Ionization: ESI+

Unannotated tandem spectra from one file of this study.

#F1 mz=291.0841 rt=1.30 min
MEDIUM: 74.1131 96.8371 117.0011 165.3614 173.6652 189.0066 243.6608 | TALL: 291.0835

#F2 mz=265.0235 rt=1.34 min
TALL: 265.0235

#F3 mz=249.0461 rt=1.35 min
TALL: 249.0467

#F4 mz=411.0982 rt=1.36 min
TALL: 411.0981

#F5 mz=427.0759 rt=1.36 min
TALL: 427.0758

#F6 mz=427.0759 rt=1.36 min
SHORT: 110.9755 116.9857 117.0055 140.9859 143.0014 152.9853 177.0074 189.0073 201.8041 213.0079 225.1037 231.0177 273.0288 295.8171 333.0486 | MEDIUM: 98.9758 144.9812 158.9963 182.9969 219.0174 237.0282 243.0172 265.0232 279.0395 291.0382 381.0703 | TALL: 170.9964 201.0072 261.0278 321.0494 427.0761

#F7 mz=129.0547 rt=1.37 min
TALL: 129.0546

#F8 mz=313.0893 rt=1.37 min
TALL: 313.0891

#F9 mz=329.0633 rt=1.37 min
TALL: 329.0630

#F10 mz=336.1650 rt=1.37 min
TALL: 336.1647

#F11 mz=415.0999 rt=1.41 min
MEDIUM: 412.1008 413.0961 | TALL: 411.0983 415.1002

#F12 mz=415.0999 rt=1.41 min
SHORT: 62.7569 72.4844 72.4881 88.2356 128.6142 277.9508 | MEDIUM: 96.8369 | TALL: 415.1006

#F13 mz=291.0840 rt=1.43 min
TALL: 291.0840

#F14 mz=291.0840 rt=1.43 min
MEDIUM: 111.0447 131.0199 209.0602 216.2259 | TALL: 129.0546 291.0815

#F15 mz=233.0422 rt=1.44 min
TALL: 233.0422

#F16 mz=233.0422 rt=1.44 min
MEDIUM: 51.5608 63.3174 72.7390 118.6720 136.2480 147.5971 149.0020 201.3397 | TALL: 72.7356 96.8366

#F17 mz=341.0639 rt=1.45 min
TALL: 341.0638

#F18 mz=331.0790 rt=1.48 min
TALL: 331.0789

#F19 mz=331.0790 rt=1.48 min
SHORT: 96.8354 | TALL: 331.0792

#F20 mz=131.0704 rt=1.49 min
TALL: 131.0704

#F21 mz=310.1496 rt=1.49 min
TALL: 310.1496

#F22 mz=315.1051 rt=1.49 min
TALL: 315.1050

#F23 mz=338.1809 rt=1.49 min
TALL: 338.1808

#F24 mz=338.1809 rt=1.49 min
MEDIUM: 75.0252 212.1536 | TALL: 113.0598 131.0704 338.1818

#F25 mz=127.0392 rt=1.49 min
SHORT: 123.0442 | TALL: 127.0391

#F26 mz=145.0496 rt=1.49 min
SHORT: 141.0546 | TALL: 145.0495

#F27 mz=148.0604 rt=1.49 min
MEDIUM: 144.0655 | TALL: 148.0603

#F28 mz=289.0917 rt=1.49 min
TALL: 289.0916

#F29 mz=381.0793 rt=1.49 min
TALL: 381.0791

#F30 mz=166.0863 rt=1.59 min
TALL: 166.0863

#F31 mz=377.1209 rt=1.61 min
TALL: 377.1208

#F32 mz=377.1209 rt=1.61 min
SHORT: 155.0194 185.0298 203.0415 | TALL: 377.1210

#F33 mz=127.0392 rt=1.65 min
TALL: 127.0392

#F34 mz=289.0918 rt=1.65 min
TALL: 289.0918

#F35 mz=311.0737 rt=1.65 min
TALL: 311.0737

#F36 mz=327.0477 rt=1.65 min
TALL: 327.0477

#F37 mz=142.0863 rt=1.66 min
TALL: 142.0863

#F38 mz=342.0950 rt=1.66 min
TALL: 342.0949

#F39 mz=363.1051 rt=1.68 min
TALL: 363.1051

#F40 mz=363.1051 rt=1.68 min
SHORT: 64.5280 77.4285 80.1300 95.2776 104.1687 127.8212 308.3211 | MEDIUM: 72.6824 96.8361 158.9961 | TALL: 363.1051
